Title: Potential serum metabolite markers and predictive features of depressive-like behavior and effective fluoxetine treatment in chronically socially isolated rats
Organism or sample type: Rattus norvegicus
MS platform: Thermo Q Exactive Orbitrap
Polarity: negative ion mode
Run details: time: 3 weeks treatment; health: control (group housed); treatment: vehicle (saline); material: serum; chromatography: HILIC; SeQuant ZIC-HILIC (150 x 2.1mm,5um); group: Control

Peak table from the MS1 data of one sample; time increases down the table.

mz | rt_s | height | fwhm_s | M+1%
243.968 | 409 | 9.5e4 | 86 | -
279.095 | 409 | 5.4e4 | 13 | -
231.032 | 409 | 5.3e4 | 63 | -
780.519 | 409 | 4.9e4 | 20 | -
99.927 | 409 | 3.6e4 | 109 | -
782.534 | 409 | 2.4e4 | 43 | -
194.083 | 409 | 1.8e4 | 99 | -
128.961 | 409 | 1.8e4 | 69 | -
774.545 | 412 | 2.8e5 | 13 | -
778.576 | 412 | 2.6e5 | 13 | 48
746.513 | 412 | 2.1e5 | 10 | -
776.560 | 412 | 1.9e5 | 13 | 43
341.120 | 412 | 1.9e5 | 17 | -
187.043 | 412 | 1.8e5 | 13 | -
203.038 | 412 | 1.8e5 | 16 | -
445.078 | 412 | 1.4e5 | 10 | -
238.076 | 412 | 8.0e4 | 13 | 17
802.576 | 412 | 7.4e4 | 10 | -
326.088 | 412 | 6.1e4 | 10 | -
806.606 | 412 | 5.7e4 | 10 | -
151.062 | 412 | 5.4e4 | 13 | -
162.042 | 412 | 4.8e4 | 10 | -
186.046 | 412 | 4.8e4 | 13 | -
314.101 | 412 | 3.4e4 | 13 | -
115.022 | 412 | 3.3e4 | 13 | -
194.961 | 412 | 1.4e4 | 20 | -
144.031 | 412 | 9.5e3 | 13 | -
722.513 | 415 | 3.8e5 | 13 | -
181.038 | 415 | 3.3e5 | 10 | -
266.070 | 415 | 2.1e5 | 17 | -
158.083 | 415 | 1.5e5 | 23 | -
89.047 | 415 | 9.9e4 | 36 | -
293.176 | 415 | 7.5e4 | 40 | -
339.091 | 415 | 5.7e4 | 13 | -
234.135 | 415 | 5.1e4 | 17 | -
284.138 | 415 | 4.6e4 | 17 | -
394.154 | 415 | 3.8e4 | 13 | -
79.957 | 415 | 1.4e4 | 43 | -
91.004 | 419 | 4.9e5 | 23 | -
766.540 | 419 | 4.6e5 | 13 | 46
883.534 | 419 | 2.0e5 | 20 | 48
179.003 | 419 | 1.1e5 | 13 | -
764.524 | 419 | 9.6e4 | 33 | 46
194.997 | 419 | 4.9e4 | 17 | -
738.509 | 422 | 2.3e5 | 17 | 48
132.869 | 422 | 2.1e5 | 23 | -
871.535 | 422 | 1.3e5 | 20 | 45
173.998 | 422 | 9.8e4 | 17 | -
98.398 | 422 | 5.7e4 | 13 | -
214.974 | 422 | 5.6e4 | 13 | -
780.589 | 422 | 5.2e4 | 23 | 43
881.520 | 422 | 3.4e4 | 13 | -
299.077 | 422 | 2.2e4 | 13 | -
518.152 | 422 | 1.5e4 | 13 | -
795.574 | 422 | 1.1e4 | 17 | -
740.522 | 425 | 1.4e5 | 13 | 42
268.997 | 425 | 1.1e5 | 13 | -
311.077 | 425 | 6.1e4 | 17 | -
265.093 | 425 | 5.6e4 | 13 | -
507.273 | 425 | 5.5e4 | 13 | -
509.288 | 425 | 4.7e4 | 13 | -
95.284 | 425 | 2.9e4 | 17 | -
165.020 | 425 | 2.5e4 | 17 | -
726.545 | 425 | 2.2e4 | 17 | -
217.977 | 425 | 2.1e4 | 96 | -
294.179 | 425 | 1.4e4 | 36 | -
138.861 | 425 | 1.4e4 | 59 | -
98.908 | 425 | 9.9e3 | 20 | -
102.021 | 425 | 8.6e3 | 20 | -
742.540 | 429 | 4.1e5 | 13 | 42
861.550 | 429 | 3.6e5 | 17 | 51
714.508 | 429 | 3.4e5 | 10 | 43
246.109 | 429 | 1.0e5 | 10 | -
762.509 | 429 | 7.7e4 | 20 | 38
483.273 | 429 | 5.6e4 | 10 | -
276.054 | 429 | 5.4e4 | 17 | -
318.021 | 429 | 3.9e4 | 13 | -
124.008 | 429 | 3.0e4 | 10 | -
728.560 | 429 | 2.8e4 | 17 | -
392.139 | 429 | 2.4e4 | 33 | -
754.504 | 429 | 1.6e4 | 17 | -
161.023 | 429 | 1.4e4 | 36 | -
165.057 | 429 | 1.2e4 | 46 | -
263.023 | 432 | 3.1e5 | 13 | 10
275.023 | 432 | 2.8e5 | 10 | -
277.156 | 432 | 1.8e5 | 10 | -
807.503 | 432 | 1.7e5 | 17 | 45
89.047 | 432 | 9.9e4 | 20 | -
873.512 | 432 | 9.6e4 | 13 | 54
847.535 | 432 | 5.3e4 | 17 | 29
294.065 | 432 | 5.1e4 | 13 | -
135.031 | 432 | 3.3e4 | 33 | -
819.503 | 432 | 2.5e4 | 13 | -
821.518 | 432 | 2.3e4 | 13 | -
171.948 | 432 | 2.1e4 | 43 | -
756.591 | 432 | 2.0e4 | 13 | -
82.030 | 432 | 1.6e4 | 46 | -
89.040 | 432 | 1.6e4 | 73 | -
233.013 | 435 | 7.6e4 | 13 | -
195.052 | 435 | 5.6e4 | 23 | -
138.032 | 435 | 4.3e4 | 43 | -
322.096 | 435 | 4.3e4 | 26 | -
115.022 | 435 | 3.7e4 | 26 | -
290.034 | 435 | 3.6e4 | 23 | -
255.088 | 435 | 2.6e4 | 13 | -
283.078 | 435 | 2.3e4 | 26 | -
243.018 | 435 | 2.0e4 | 13 | -
185.023 | 435 | 1.9e4 | 13 | -
185.119 | 435 | 1.3e4 | 23 | -
164.892 | 435 | 1.1e4 | 13 | -
205.072 | 435 | 1.0e4 | 23 | -
136.893 | 435 | 8.3e3 | 16 | -
338.088 | 438 | 5.3e5 | 13 | 16
258.008 | 438 | 5.2e5 | 13 | -
228.010 | 438 | 4.7e5 | 13 | -
248.080 | 438 | 2.7e5 | 16 | 21
94.982 | 438 | 2.6e5 | 13 | -
249.007 | 438 | 2.4e5 | 13 | -
457.027 | 438 | 1.7e5 | 16 | -
497.167 | 438 | 1.5e5 | 16 | 26
316.110 | 438 | 1.1e5 | 16 | -
220.984 | 438 | 9.6e4 | 13 | -
373.092 | 438 | 7.1e4 | 16 | -
190.055 | 438 | 6.7e4 | 16 | -
169.018 | 438 | 5.9e4 | 13 | -
324.112 | 438 | 4.2e4 | 20 | -
401.084 | 438 | 3.6e4 | 13 | -
162.895 | 438 | 3.3e4 | 26 | -
175.073 | 438 | 1.6e4 | 53 | -
188.046 | 438 | 1.3e4 | 20 | -
80.975 | 438 | 9.2e3 | 23 | -
177.030 | 438 | 9.2e3 | 16 | -
264.055 | 442 | 3.5e5 | 16 | 10
243.171 | 442 | 2.2e5 | 13 | -
71.014 | 442 | 1.6e5 | 23 | -
768.555 | 442 | 1.0e5 | 13 | 51
242.052 | 442 | 8.9e4 | 26 | 23
157.026 | 442 | 3.3e4 | 20 | -
187.943 | 442 | 3.0e4 | 33 | -
217.030 | 442 | 3.0e4 | 23 | -
221.013 | 442 | 2.3e4 | 26 | -
226.066 | 442 | 1.9e4 | 20 | -
256.059 | 442 | 1.3e4 | 20 | -
115.016 | 442 | 1.2e4 | 46 | -
145.088 | 442 | 9.4e3 | 33 | -
119.026 | 442 | 8.1e3 | 43 | -
132.869 | 445 | 3.2e5 | 16 | -
86.000 | 445 | 2.7e5 | 39 | -
197.809 | 445 | 1.9e5 | 13 | -
222.081 | 445 | 1.9e5 | 13 | -
134.866 | 445 | 1.9e5 | 66 | -
195.811 | 445 | 1.5e5 | 13 | -
164.040 | 445 | 1.5e5 | 10 | -
155.875 | 445 | 1.4e5 | 20 | -
162.840 | 445 | 1.3e5 | 16 | -
477.122 | 445 | 1.3e5 | 16 | -
215.033 | 445 | 1.2e5 | 23 | -
199.806 | 445 | 9.7e4 | 13 | -
168.982 | 445 | 8.8e4 | 20 | -
136.864 | 445 | 6.9e4 | 66 | -
269.088 | 445 | 6.7e4 | 20 | -
157.873 | 445 | 5.7e4 | 20 | -
134.019 | 445 | 5.7e4 | 39 | -
157.013 | 445 | 5.1e4 | 20 | -
186.046 | 445 | 4.6e4 | 30 | -
347.038 | 445 | 4.6e4 | 16 | -
187.862 | 445 | 4.6e4 | 13 | -
411.127 | 445 | 4.1e4 | 13 | -
241.072 | 445 | 4.1e4 | 13 | -
160.898 | 445 | 3.6e4 | 30 | -
189.859 | 445 | 3.5e4 | 13 | -
193.072 | 445 | 3.4e4 | 63 | -
325.093 | 445 | 2.8e4 | 20 | -
159.870 | 445 | 2.6e4 | 16 | -
188.950 | 445 | 2.6e4 | 20 | -
143.866 | 445 | 2.3e4 | 13 | -
180.060 | 445 | 2.1e4 | 16 | -
277.073 | 445 | 2.0e4 | 16 | -
141.869 | 445 | 1.9e4 | 13 | -
189.932 | 445 | 1.7e4 | 33 | -
110.026 | 445 | 1.7e4 | 26 | -
192.930 | 445 | 1.7e4 | 23 | -
231.032 | 445 | 1.7e4 | 26 | -
84.991 | 445 | 1.6e4 | 26 | -
157.052 | 445 | 1.5e4 | 30 | -
118.017 | 445 | 1.1e4 | 46 | -
199.997 | 448 | 3.9e5 | 13 | 20
205.997 | 448 | 3.0e5 | 13 | -
418.027 | 448 | 1.8e5 | 13 | -
430.027 | 448 | 1.0e5 | 10 | -
401.000 | 448 | 1.0e5 | 13 | -
333.007 | 448 | 9.8e4 | 13 | -
321.044 | 448 | 7.0e4 | 16 | -
188.094 | 448 | 5.3e4 | 20 | -
831.501 | 448 | 5.0e4 | 16 | -
127.089 | 448 | 4.6e4 | 16 | -
167.018 | 448 | 4.5e4 | 13 | -
164.837 | 448 | 4.2e4 | 13 | -
200.995 | 448 | 3.8e4 | 13 | -
144.104 | 448 | 3.8e4 | 16 | -
